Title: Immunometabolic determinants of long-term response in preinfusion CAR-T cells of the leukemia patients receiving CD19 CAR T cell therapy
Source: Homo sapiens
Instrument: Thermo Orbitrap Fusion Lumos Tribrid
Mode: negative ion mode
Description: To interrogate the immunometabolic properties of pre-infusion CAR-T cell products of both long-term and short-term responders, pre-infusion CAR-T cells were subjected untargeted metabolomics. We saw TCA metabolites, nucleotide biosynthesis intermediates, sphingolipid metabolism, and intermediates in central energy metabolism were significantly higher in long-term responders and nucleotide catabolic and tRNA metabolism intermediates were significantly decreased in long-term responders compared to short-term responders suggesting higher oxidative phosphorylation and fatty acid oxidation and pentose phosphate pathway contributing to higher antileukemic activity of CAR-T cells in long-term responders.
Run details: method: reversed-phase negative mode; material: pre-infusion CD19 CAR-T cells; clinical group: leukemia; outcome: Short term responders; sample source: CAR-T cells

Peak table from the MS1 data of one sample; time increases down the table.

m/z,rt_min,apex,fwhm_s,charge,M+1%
549.000,9.52,5.7e4,9,-,-
571.003,9.52,5.2e4,7,-,-
579.008,9.52,5.2e4,6,-,-
743.036,9.52,4.9e4,6,-,-
665.043,9.52,4.9e4,14,-,-
503.035,9.52,4.6e4,10,-,-
187.942,9.53,1.6e5,3,-,-
651.028,9.53,1.1e5,3,-,-
850.562,9.53,7.5e4,6,-,-
715.040,9.53,7.3e4,14,-,-
330.983,9.53,6.3e4,66,-,-
693.038,9.53,6.2e4,12,-,-
391.021,9.53,6.0e4,45,-,-
750.545,9.53,6.0e4,11,-,-
697.049,9.53,5.9e4,10,-,-
647.053,9.53,5.8e4,14,-,-
637.011,9.53,5.7e4,11,-,-
484.987,9.53,5.5e4,21,-,-
573.038,9.53,5.4e4,3,-,-
462.985,9.53,5.4e4,6,-,-
547.003,9.53,5.3e4,11,-,-
545.044,9.53,5.3e4,16,-,-
465.056,9.53,4.8e4,5,-,-
613.012,9.53,4.8e4,10,-,-
224.997,9.53,4.7e4,7,-,-
306.983,9.53,4.6e4,4,-,-
423.027,9.53,4.4e4,26,-,-
307.019,9.55,4.9e4,46,-,-
202.103,9.57,2.4e5,10,-,-
166.994,9.57,1.3e5,103,-,-
258.982,9.57,5.2e4,41,-,-
184.917,9.57,5.0e4,28,-,-
116.932,9.57,5.0e4,16,-,-
237.016,9.57,4.4e4,6,-,-
202.043,9.58,3.3e5,4,-,-
202.112,9.58,2.9e5,3,-,-
202.037,9.58,2.8e5,14,-,-
202.120,9.58,1.7e5,8,-,-
202.138,9.58,7.6e4,5,-,-
178.292,9.58,6.2e4,8,-,-
506.990,9.58,4.7e4,15,-,-
331.021,9.58,4.5e4,31,-,-
202.049,9.60,2.5e5,5,-,-
609.019,9.60,5.0e4,5,-,-
236.996,9.61,6.3e4,26,-,-
607.022,9.61,5.5e4,3,-,-
572.999,9.61,4.9e4,19,-,-
557.006,9.61,4.8e4,13,-,-
450.984,9.61,4.7e4,34,-,-
605.006,9.61,4.6e4,4,-,-
494.991,9.61,4.5e4,9,-,-
599.015,9.62,4.7e4,4,-,-
581.006,9.62,4.6e4,8,-,-
216.854,9.63,1.4e5,96,-,-
675.048,9.63,5.5e4,11,-,-
385.030,9.63,5.1e4,5,-,-
202.809,9.64,1.4e5,8,-,-
230.988,9.64,5.6e4,13,-,-
201.352,9.65,1.6e5,6,-,-
202.099,9.68,3.5e5,6,-,-
202.112,9.68,1.2e5,6,-,-
118.933,9.68,5.1e4,72,-,-
351.121,9.70,7.9e4,2,-,-
711.028,9.70,4.8e4,6,-,-
182.985,9.71,8.1e4,6,-,-
265.011,9.72,6.1e4,121,-,-
599.015,9.72,4.4e4,3,-,-
116.933,9.73,6.7e4,14,-,-
202.121,9.74,7.7e4,9,-,-
202.473,9.75,2.4e5,3,-,-
202.052,9.75,1.8e5,3,-,-
202.032,9.76,1.1e5,5,-,-
230.989,9.76,7.1e4,17,-,-
829.581,9.76,4.7e4,5,-,-
202.037,9.77,2.7e5,3,-,-
202.477,9.77,1.8e5,4,-,-
202.026,9.77,1.5e5,4,-,-
808.286,9.77,1.3e5,19,-,-
202.126,9.77,1.3e5,3,-,-
202.115,9.77,1.1e5,12,-,-
183.992,9.79,1.8e5,101,-,-
178.293,9.80,8.5e4,6,-,-
310.978,9.82,6.9e4,13,-,-
609.018,9.82,5.0e4,11,-,-
244.985,9.82,4.7e4,14,-,-
204.988,9.82,4.6e4,18,-,-
202.473,9.83,3.1e5,2,-,-
116.933,9.84,5.9e4,8,-,-
567.008,9.85,5.2e4,6,-,-
132.992,9.86,8.5e4,100,-,-
202.109,9.88,2.5e5,4,-,-
201.073,9.88,7.5e4,6,-,-
219.006,9.88,5.4e4,3,-,-
236.980,9.88,4.8e4,8,-,-
202.099,9.90,3.5e5,5,-,-
178.292,9.90,1.8e5,3,-,-
831.597,9.90,4.8e4,10,-,-
647.052,9.90,4.4e4,3,-,-
589.032,9.91,4.6e4,19,-,-
202.047,9.93,1.4e5,6,-,-
595.022,9.93,4.8e4,18,-,-
187.942,9.95,5.1e4,21,-,-
285.017,9.96,5.3e4,15,-,-
229.998,9.96,4.8e4,59,-,-
201.999,9.97,1.0e5,10,-,-
651.028,9.97,4.9e4,13,-,-
474.984,9.97,4.5e4,17,-,-
392.981,10.04,5.5e4,31,-,-
344.981,10.04,5.0e4,27,-,-
665.042,10.04,4.6e4,5,-,-
180.990,10.04,4.5e4,6,-,-
230.988,10.05,5.8e4,16,-,-
808.313,10.08,1.6e5,7,-,-
715.040,10.08,6.0e4,12,-,-
202.048,10.10,1.1e5,6,-,-
202.121,10.10,5.8e4,5,-,-
202.034,10.11,1.7e5,6,-,-
202.117,10.13,1.2e5,23,-,-
557.006,10.13,4.6e4,21,-,-
178.292,10.14,2.4e5,2,-,-
808.286,10.14,1.0e5,4,-,-
805.580,10.14,8.5e4,19,-,-
743.036,10.14,7.2e4,7,-,-
581.025,10.14,7.1e4,38,-,-
270.982,10.14,5.2e4,27,-,-
277.010,10.14,4.5e4,4,-,-
236.980,10.14,4.5e4,9,-,-
128.036,10.14,4.4e4,6,-,-
202.472,10.16,2.8e5,3,-,-
202.043,10.16,2.3e5,4,-,-
202.112,10.16,1.3e5,11,-,-
597.056,10.16,5.2e4,18,-,-
204.990,10.16,5.0e4,5,-,-
201.685,10.17,3.1e5,7,-,-
200.860,10.17,6.9e4,32,-,-
201.999,10.19,9.9e4,6,-,-
113.926,10.21,1.3e5,83,-,-
194.907,10.21,6.3e4,4,-,-
221.004,10.21,4.6e4,22,-,-
114.934,10.23,2.5e5,87,-,-
118.924,10.23,1.7e5,5,-,-
118.927,10.23,1.7e5,75,-,-
293.180,10.23,9.1e4,7,-,-
101.934,10.23,3.3e5,86,-,-
145.924,10.23,3.3e5,86,-,-
133.924,10.23,1.7e5,80,-,-
429.196,10.23,1.7e5,2,-,-
135.895,10.23,1.5e5,4,-,-
102.932,10.23,1.1e5,80,-,-
128.929,10.23,1.0e5,86,-,-
117.919,10.23,9.8e4,78,-,-
130.929,10.23,7.8e4,96,-,-
201.908,10.26,5.6e4,3,-,-
369.036,10.26,5.4e4,76,-,-
258.982,10.26,5.3e4,19,-,-
224.999,10.26,4.8e4,10,-,-
202.109,10.28,3.1e5,5,-,-
808.314,10.28,2.9e5,9,-,-
202.105,10.28,2.7e5,5,-,-
202.044,10.28,2.7e5,4,-,-
201.352,10.28,2.3e5,3,-,-
597.019,10.28,2.0e5,9,-,-
583.041,10.28,1.8e5,13,-,-
549.019,10.28,1.4e5,3,-,-
647.017,10.28,1.4e5,6,-,-
561.019,10.28,1.2e5,3,-,-
589.033,10.28,7.5e4,10,-,-
317.024,10.28,7.3e4,41,-,-
647.052,10.28,7.3e4,39,-,-
625.051,10.28,7.3e4,7,-,-
571.023,10.28,6.5e4,12,-,-
477.037,10.28,6.4e4,14,-,-
669.018,10.28,6.4e4,12,-,-
504.994,10.28,6.0e4,17,-,-
715.040,10.28,6.0e4,11,-,-
306.983,10.28,5.8e4,20,-,-
573.020,10.28,5.8e4,15,-,-
428.981,10.28,5.6e4,3,-,-
409.030,10.28,5.5e4,7,-,-
433.030,10.28,5.4e4,16,-,-
461.044,10.28,5.2e4,5,-,-
599.036,10.31,6.7e4,7,-,-
683.034,10.31,6.6e4,24,-,-
597.056,10.36,7.2e4,4,-,-
577.033,10.36,7.2e4,23,-,-
483.028,10.36,6.9e4,19,-,-
559.003,10.36,6.7e4,47,-,-
539.035,10.36,6.7e4,4,-,-
281.004,10.36,6.5e4,25,-,-
543.029,10.36,6.0e4,29,-,-
599.015,10.36,6.0e4,7,-,-
191.108,10.36,5.9e4,15,-,-
443.034,10.36,5.5e4,4,-,-
277.010,10.36,5.4e4,15,-,-
603.010,10.36,5.0e4,11,-,-
547.059,10.36,5.0e4,6,-,-
307.019,10.36,4.6e4,16,-,-
464.981,10.36,4.6e4,8,-,-
196.986,10.36,4.5e4,12,-,-
202.049,10.38,2.6e5,4,-,-
202.000,10.38,1.5e5,6,-,-
353.024,10.38,5.9e4,99,-,-
198.984,10.38,5.2e4,46,-,-
281.004,10.40,6.5e4,10,-,-
202.055,10.40,2.9e5,6,-,-
178.293,10.40,7.1e4,4,-,-
202.031,10.41,8.8e4,14,-,-
202.472,10.42,2.5e5,10,-,-
202.052,10.42,2.0e5,7,-,-
202.109,10.42,1.5e5,4,-,-
808.313,10.42,1.3e5,4,-,-
625.013,10.42,5.3e4,3,-,-
615.047,10.50,8.7e4,16,-,-
194.907,10.50,6.2e4,5,-,-
591.029,10.50,5.8e4,33,-,-
221.004,10.50,5.6e4,33,-,-
454.978,10.50,5.3e4,20,-,-
428.981,10.50,4.4e4,16,-,-
808.286,10.51,9.1e4,5,-,-
513.037,10.51,5.7e4,11,-,-
429.037,10.52,4.9e4,40,-,-
202.810,10.53,2.0e5,5,-,-
201.073,10.53,9.2e4,4,-,-
490.996,10.54,1.8e5,39,-,-
236.996,10.54,9.4e4,68,-,-
402.984,10.54,8.9e4,48,-,-
609.019,10.54,7.1e4,43,-,-
232.985,10.54,7.0e4,48,-,-
669.018,10.54,6.8e4,3,-,-
438.984,10.54,6.7e4,54,-,-
675.048,10.54,6.4e4,13,-,-
472.987,10.54,5.5e4,45,-,-
477.037,10.54,5.5e4,7,-,-
539.035,10.54,5.3e4,14,-,-
440.981,10.54,4.6e4,4,-,-
337.030,10.55,9.2e4,65,-,-
254.988,10.55,6.7e4,55,-,-
729.020,10.55,6.1e4,3,-,-
270.982,10.55,6.0e4,33,-,-
575.055,10.55,5.1e4,5,-,-
463.040,10.55,5.1e4,13,-,-
443.034,10.55,5.0e4,13,-,-
201.681,10.57,3.1e5,3,-,-
201.352,10.57,2.1e5,5,-,-
201.072,10.57,1.1e5,6,-,-
305.024,10.57,1.0e5,85,-,-
224.996,10.57,8.1e4,29,-,-
255.027,10.57,7.2e4,92,-,-
639.030,10.57,6.0e4,13,-,-
243.007,10.57,5.6e4,4,-,-
317.024,10.57,5.1e4,14,-,-
312.837,10.57,5.0e4,11,-,-
161.914,10.57,5.0e4,13,-,-
499.041,10.57,4.8e4,8,-,-
569.024,10.58,2.1e5,31,-,-
533.006,10.58,2.0e5,56,-,-
223.020,10.58,1.0e5,48,-,-
607.023,10.58,7.9e4,15,-,-
234.984,10.58,7.4e4,23,-,-
191.014,10.58,7.0e4,105,-,-
625.051,10.58,6.8e4,9,-,-
198.984,10.58,5.5e4,38,-,-
185.912,10.58,4.4e4,2,-,-
182.985,10.59,6.4e4,4,-,-
202.472,10.62,1.8e5,2,-,-
601.031,10.62,1.6e5,31,-,-
462.985,10.62,6.1e4,29,-,-
648.915,10.62,5.3e4,6,-,-
204.990,10.62,5.3e4,4,-,-
258.982,10.62,5.2e4,21,-,-
263.013,10.62,5.1e4,12,-,-
370.978,10.62,4.6e4,15,-,-
571.022,10.62,4.5e4,4,-,-
202.044,10.63,1.6e5,3,-,-
202.033,10.63,1.2e5,6,-,-
202.992,10.63,7.8e4,35,-,-
625.013,10.63,6.9e4,27,-,-
164.997,10.63,6.7e4,104,-,-
178.292,10.63,6.3e4,4,-,-
589.033,10.63,5.6e4,15,-,-
297.018,10.63,4.9e4,3,-,-
285.017,10.64,4.7e4,13,-,-
643.041,10.67,8.7e4,24,-,-
390.983,10.67,7.5e4,37,-,-
675.047,10.67,5.8e4,4,-,-
599.037,10.67,5.6e4,19,-,-
421.030,10.67,4.9e4,6,-,-
243.007,10.67,4.6e4,4,-,-
775.040,10.67,4.4e4,4,-,-
649.034,10.68,5.1e4,6,-,-
536.999,10.68,4.9e4,9,-,-
171.008,10.68,4.8e4,13,-,-
306.983,10.69,5.0e4,6,-,-
307.020,10.69,4.5e4,7,-,-
261.016,10.69,4.5e4,15,-,-
142.929,10.72,1.4e5,129,-,-
202.250,10.72,5.7e4,5,-,-
229.998,10.72,4.8e4,12,-,-
629.025,10.74,1.2e5,27,-,-
633.037,10.74,1.1e5,9,-,-
808.286,10.74,1.0e5,5,-,-
589.033,10.74,8.7e4,5,-,-
242.988,10.74,6.8e4,107,-,-
599.015,10.74,6.2e4,29,-,-
543.029,10.74,6.0e4,32,-,-
627.009,10.74,5.2e4,8,-,-
523.003,10.75,2.0e5,51,-,-
661.032,10.75,9.5e4,34,-,-
452.981,10.75,6.1e4,24,-,-
667.024,10.75,5.6e4,5,-,-
219.006,10.75,5.3e4,19,-,-
136.892,10.76,4.9e4,15,-,-
202.049,10.78,2.7e5,4,-,-
202.115,10.78,1.4e5,3,-,-
202.028,10.78,1.2e5,8,-,-
178.292,10.78,6.1e4,4,-,-
191.108,10.84,5.0e4,19,-,-
248.974,10.85,2.9e5,143,-,-
202.034,10.85,1.5e5,11,-,-
118.927,10.85,1.1e5,7,-,-
201.686,10.87,3.0e5,10,-,-
202.052,10.87,2.3e5,14,-,-
344.981,10.88,5.2e4,14,-,-
219.006,10.88,4.7e4,4,-,-
312.837,10.88,4.5e4,13,-,-
135.895,10.90,8.8e4,3,-,-
675.047,10.90,6.6e4,10,-,-
727.027,10.90,6.0e4,3,-,-
394.978,10.90,5.5e4,23,-,-
699.028,10.90,4.8e4,11,-,-
397.031,10.90,4.7e4,9,-,-
270.982,10.90,4.6e4,7,-,-
552.993,10.90,4.4e4,6,-,-
136.892,10.91,2.5e5,3,-,-
593.007,10.91,7.6e4,38,-,-
639.030,10.91,6.6e4,4,-,-
627.030,10.91,6.6e4,11,-,-
521.025,10.91,5.4e4,10,-,-
802.562,10.93,3.6e5,3,1,39
202.475,10.93,2.9e5,2,3,51
804.575,10.93,1.5e5,3,-,-
647.016,10.93,1.3e5,11,-,-
450.984,10.93,8.7e4,12,-,-
743.033,10.93,8.2e4,6,-,-
830.593,10.93,7.3e4,6,-,-
589.013,10.93,7.0e4,2,-,-
667.023,10.93,6.7e4,10,-,-
577.033,10.93,6.4e4,36,-,-
757.048,10.93,6.3e4,12,-,-
721.032,10.93,6.1e4,4,-,-
807.045,10.93,6.0e4,4,-,-
747.044,10.93,6.0e4,10,-,-
579.009,10.93,6.0e4,15,-,-
715.038,10.93,5.7e4,14,-,-
663.012,10.93,5.5e4,8,-,-
631.024,10.93,5.3e4,4,-,-
584.999,10.93,5.3e4,5,-,-
761.023,10.93,5.1e4,9,-,-
483.028,10.93,4.9e4,20,-,-
771.031,10.93,4.7e4,6,-,-
765.033,10.93,4.6e4,5,-,-
555.008,10.93,1.8e5,38,-,-
587.015,10.93,1.5e5,36,-,-
615.009,10.93,1.4e5,24,-,-
553.013,10.93,1.2e5,19,-,-
118.927,10.93,9.9e4,10,-,-
567.008,10.93,8.7e4,19,-,-
697.048,10.93,5.3e4,23,-,-
573.020,10.93,4.8e4,9,-,-
202.106,10.94,2.2e5,4,-,-
202.041,10.94,1.9e5,10,-,-
201.352,10.94,1.6e5,13,-,-
808.286,10.94,1.3e5,5,-,-
665.043,10.94,7.2e4,12,-,-
178.292,10.94,6.6e4,3,-,-
775.038,10.94,6.3e4,17,-,-
511.041,10.94,5.5e4,10,-,-
221.004,10.94,4.8e4,14,-,-
520.987,10.94,4.8e4,11,-,-
681.041,10.94,4.5e4,5,-,-
533.025,10.94,4.5e4,8,-,-
202.473,10.95,3.5e5,6,3,42
201.682,10.95,3.0e5,6,-,-
429.037,10.95,4.5e4,6,-,-
202.047,10.99,2.3e5,3,-,-
689.027,10.99,6.6e4,10,-,-
286.996,10.99,6.0e4,8,-,-
255.027,10.99,4.8e4,14,-,-
808.313,11.00,1.1e5,3,-,-
683.033,11.03,9.6e4,11,-,-
392.981,11.03,7.9e4,32,-,-
804.576,11.03,7.1e4,2,-,-
635.016,11.03,6.8e4,25,-,-
639.029,11.03,6.8e4,4,-,-
599.036,11.03,6.1e4,7,-,-
536.999,11.03,5.9e4,31,-,-
697.047,11.03,5.8e4,6,-,-
765.034,11.03,5.5e4,5,-,-
541.032,11.03,5.2e4,20,-,-
551.015,11.03,5.0e4,6,-,-
